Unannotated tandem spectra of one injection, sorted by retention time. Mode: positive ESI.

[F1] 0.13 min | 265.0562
strong (>30%): 144.9919 163.0026
medium (5-30%): 61.0401 84.9597 98.9866 116.9972 130.0499 135.0077 177.9672 181.0131 205.0244
weak (<5%): 101.9861 102.9701 195.9775

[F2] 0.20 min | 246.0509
strong (>30%): 144.9921 163.0026
medium (5-30%): 61.0400 84.9598 91.0540 98.9865 116.9973 135.0074 181.0130 185.9491 203.9148 205.0241
weak (<5%): 101.9863 102.9704

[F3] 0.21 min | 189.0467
strong (>30%): 119.0300 147.0249
medium (5-30%): 101.0195 118.0460 129.0142 137.0406 148.0258 161.0518 165.0355 179.0623
weak (<5%): 136.0566

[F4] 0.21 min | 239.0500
strong (>30%): 161.0519 179.0180 179.0624 197.0285
medium (5-30%): 118.0461 136.9961 143.0413 155.0068 162.0529
weak (<5%): 119.0301 177.9670 180.0189 180.0636 198.0295

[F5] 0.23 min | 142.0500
strong (>30%): 100.0243 119.0300 124.9376 137.0407
medium (5-30%): 82.0139 101.0195 101.0255 102.0218 118.0348 120.0315 125.0193
weak (<5%): 95.0604 118.0462 124.0360

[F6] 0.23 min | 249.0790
strong (>30%): 83.0217 147.0249
medium (5-30%): 147.0137 161.0520 165.0358 180.8933 180.9046 184.9695 189.0245 189.0467 202.9802
weak (<5%): 143.0186 179.0628 179.9906

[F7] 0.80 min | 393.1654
strong (>30%): 188.0705
medium (5-30%): 146.0599 189.0734 205.0971
weak (<5%): 114.0661 144.0806 159.0917

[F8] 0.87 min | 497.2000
strong (>30%): 188.0705 205.0972
medium (5-30%): 146.0600 189.0739
weak (<5%): 144.0808 159.0915 211.0574 241.0712 295.0956

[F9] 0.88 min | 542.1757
strong (>30%): 162.0550 188.0705
medium (5-30%): 120.0804 146.0602 189.0742 205.0970 211.0576 235.1083 245.0331 338.0873
weak (<5%): 163.0579 354.1087 367.0704

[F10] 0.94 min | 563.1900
strong (>30%): 188.0705 205.0973
medium (5-30%): 146.0600 189.0741
weak (<5%): 114.0664 144.0809 159.0919

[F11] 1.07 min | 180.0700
strong (>30%): 105.0334
medium (5-30%): 124.0393 135.0552
weak (<5%): 94.0650 95.0491 96.0443 106.0367 122.0964

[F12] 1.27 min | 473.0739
strong (>30%): 118.0650 208.0054 325.0629
medium (5-30%): 105.0334 225.0319 226.0157 250.0271 268.0415 326.0661 328.0493 343.0739 413.0427
weak (<5%): 310.0381 327.0440

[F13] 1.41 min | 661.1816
strong (>30%): 259.0750 277.0854 482.1233
medium (5-30%): 97.9915 116.0020 134.0124 142.0174 160.0281 192.0330 206.0488 224.0594 260.0561 321.0756 438.1331

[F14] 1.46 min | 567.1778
strong (>30%): 259.0750 277.0854 303.0723
medium (5-30%): 116.0017 134.0123 142.0174 160.0281 192.0331 206.0488 260.0552 344.1283 479.1952 567.1790
weak (<5%): 210.0436

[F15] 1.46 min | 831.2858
strong (>30%): 259.0750 277.0854
medium (5-30%): 142.0175 160.0280 192.0329 206.0488 344.1281 567.1762
weak (<5%): 116.0018 227.0701 260.0540 260.0828 479.1960 523.1841

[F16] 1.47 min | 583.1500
strong (>30%): 234.0211 274.0391 275.0466 293.0576 307.0368
medium (5-30%): 157.9899 175.0164 208.0054 232.0421 273.0313 319.0370 360.1003 361.0835 411.1010

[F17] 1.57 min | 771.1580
strong (>30%): 234.0211 274.0393 275.0468 293.0576 307.0369 319.0373
medium (5-30%): 157.9899 175.0160 208.0057 232.0430 273.0311 360.0994 361.0836 411.1016

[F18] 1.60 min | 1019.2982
strong (>30%): 259.0750 277.0854
medium (5-30%): 160.0280 206.0484 260.0552 321.0750 344.1278 491.0792 567.1764
weak (<5%): 192.0329 260.0794 278.0892 395.1281 479.1958

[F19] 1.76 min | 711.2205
strong (>30%): 237.0910 255.1013 322.1433
medium (5-30%): 116.0016 134.0125 142.0173 160.0283 227.0701 273.1118 299.0900 323.1232 435.2269 479.2175 523.2056

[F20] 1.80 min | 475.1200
strong (>30%): 265.1155
medium (5-30%): 255.1015 257.0699 266.1188 287.0966 327.0748 415.0930 433.1003
weak (<5%): 152.0319 165.0909 221.0807 248.0893 275.0799 299.0808

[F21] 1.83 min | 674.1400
strong (>30%): 255.1010 299.0906 469.0956
medium (5-30%): 116.0020 134.0124 237.0914 265.1159 273.1111 317.1028 487.1070
weak (<5%): 97.9913 309.3864 373.0375 480.5475

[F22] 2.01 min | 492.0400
strong (>30%): 114.0664 262.9883 305.0110 323.0217
medium (5-30%): 61.0400 70.0654 181.0172 199.0277 229.1551 241.0508 244.9790 261.0638 281.0000 287.0000

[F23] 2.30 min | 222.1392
strong (>30%): 84.0808 85.0840
medium (5-30%): 222.1391
weak (<5%): 86.0873 175.1310

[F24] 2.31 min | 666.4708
strong (>30%): 84.0808 220.1331
medium (5-30%): 221.1361
weak (<5%): 70.0655 85.0843 193.8184 199.7689 271.0781 272.0832 430.1817 447.1026

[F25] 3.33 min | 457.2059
strong (>30%): 149.0961 245.1535 281.1718
medium (5-30%): 127.0751 229.1222 263.1632 282.1747
weak (<5%): 89.0598 114.0664 137.0962 150.0993 201.1275 247.1326 281.0772

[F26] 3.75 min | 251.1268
strong (>30%): 79.0543 85.0284 91.0541 107.0491 111.0439 129.0545 133.0647 145.1009 187.1115 191.1064 215.1068 233.1170 251.1258
medium (5-30%): 169.1009

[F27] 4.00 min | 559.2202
strong (>30%): 165.0909 319.1900
medium (5-30%): 151.0751 163.0755 177.0912 203.1064 283.1683 301.1797 320.1933
weak (<5%): 104.0707 149.0961 166.0945 189.0910 273.1845

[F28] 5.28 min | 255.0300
strong (>30%): 98.9864 116.9972 135.0075 152.9738 159.0189 170.9845 177.0295 194.9956
medium (5-30%): 83.0216 134.9629 167.0854 195.0400 213.0064
weak (<5%): 127.0389

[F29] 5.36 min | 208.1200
strong (>30%): 84.9597 143.9968
medium (5-30%): 58.0656 102.9702 120.9807 125.9860 149.0598 167.0566 190.1075
weak (<5%): 120.0805 125.0958 162.0072 166.9954 172.0968

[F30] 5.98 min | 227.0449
strong (>30%): 84.9597 163.0026
medium (5-30%): 98.9864 101.9863 102.9701 114.0663 116.9970 117.9799 120.9810 135.0076 144.9919 161.9696 181.0130
weak (<5%): 186.0184

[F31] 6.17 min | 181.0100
strong (>30%): 105.0334
medium (5-30%): 106.0367 135.0075 135.0552
weak (<5%): 56.9652 95.0490 116.9717 116.9969 124.0391

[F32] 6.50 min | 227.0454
strong (>30%): 84.9597 163.0025
medium (5-30%): 98.9865 101.9860 102.9701 114.0662 114.9562 116.9969 117.9796 135.0077 144.9919 161.9695 181.0130 186.0187

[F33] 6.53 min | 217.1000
strong (>30%): 98.9865 116.9970 135.0077 152.9738 153.9370 160.1121 170.9844
medium (5-30%): 74.9311 89.9638 134.9634 135.9262 149.9964 151.9395 200.1293

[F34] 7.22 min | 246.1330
strong (>30%): 144.9921 163.0025
medium (5-30%): 84.9597 98.9864 102.9704 116.9967 124.0875 135.0076 136.9857 138.9809 180.9752 181.0126 182.9708 186.0189

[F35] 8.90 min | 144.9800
strong (>30%): 121.9660
medium (5-30%): 62.9294 103.9554 144.9820
weak (<5%): 98.0964 99.0439

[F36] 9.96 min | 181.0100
strong (>30%): 105.0335 116.9719
medium (5-30%): 106.0368 139.9881
weak (<5%): 95.0496 135.0548

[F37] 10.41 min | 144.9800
strong (>30%): 121.9660
medium (5-30%): 62.9294 103.9554 144.9821
weak (<5%): 98.0963

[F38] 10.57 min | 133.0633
strong (>30%): 86.0965 89.0019 98.0072 133.0636
medium (5-30%): 90.0007 116.0433 117.9599

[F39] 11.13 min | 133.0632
strong (>30%): 86.0964 89.0020 133.0635
medium (5-30%): 65.0264 92.0372 98.0074 101.8850 106.0523

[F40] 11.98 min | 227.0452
strong (>30%): 84.9597 163.0026
medium (5-30%): 98.9865 101.9862 102.9702 116.9970 117.9797 120.9806 135.0076 144.9919 161.9695 162.0072 163.9647 181.0131

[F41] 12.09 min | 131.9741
strong (>30%): 68.0077 77.0129 88.0042 89.0018 97.0094
medium (5-30%): 56.9652 61.0400 72.9373 86.0181 87.0040 98.0071 113.9635 115.9639 131.9741

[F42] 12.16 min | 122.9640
strong (>30%): 56.9652 79.0180 88.0231
medium (5-30%): 61.0400 70.0128
weak (<5%): 62.0370 62.0434 97.0284

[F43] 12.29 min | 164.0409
strong (>30%): 84.9597 141.0249 164.0412
medium (5-30%): 61.0400 102.9702 113.9636 116.9970 118.9674 119.9751 120.9805 135.0076 139.0295 139.9819 140.9722

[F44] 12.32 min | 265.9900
strong (>30%): 163.0026 177.9670 195.9778 210.0047
medium (5-30%): 84.9596 90.9477 130.0497 134.9613 144.9919 148.9881 149.9723 191.9942 194.9943 205.9623

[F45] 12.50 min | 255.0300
strong (>30%): 116.9972 135.0076 152.9737 159.0189 170.9843 177.0295 194.9954
medium (5-30%): 98.9864 134.9629 167.0850 170.9435 195.0407 213.0059 213.9230

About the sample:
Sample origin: Homo sapiens
MS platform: Q Exactive
Preparation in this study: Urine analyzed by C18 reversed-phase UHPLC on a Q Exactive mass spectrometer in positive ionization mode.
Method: C18 RP-UHPLC positive mode, Q Exactive
Clinical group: type 1 diabetes
Material: urine
Data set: SEED Grants - - Urine
Tags: GNPS, Urine, SEED Grants, Metabolomics
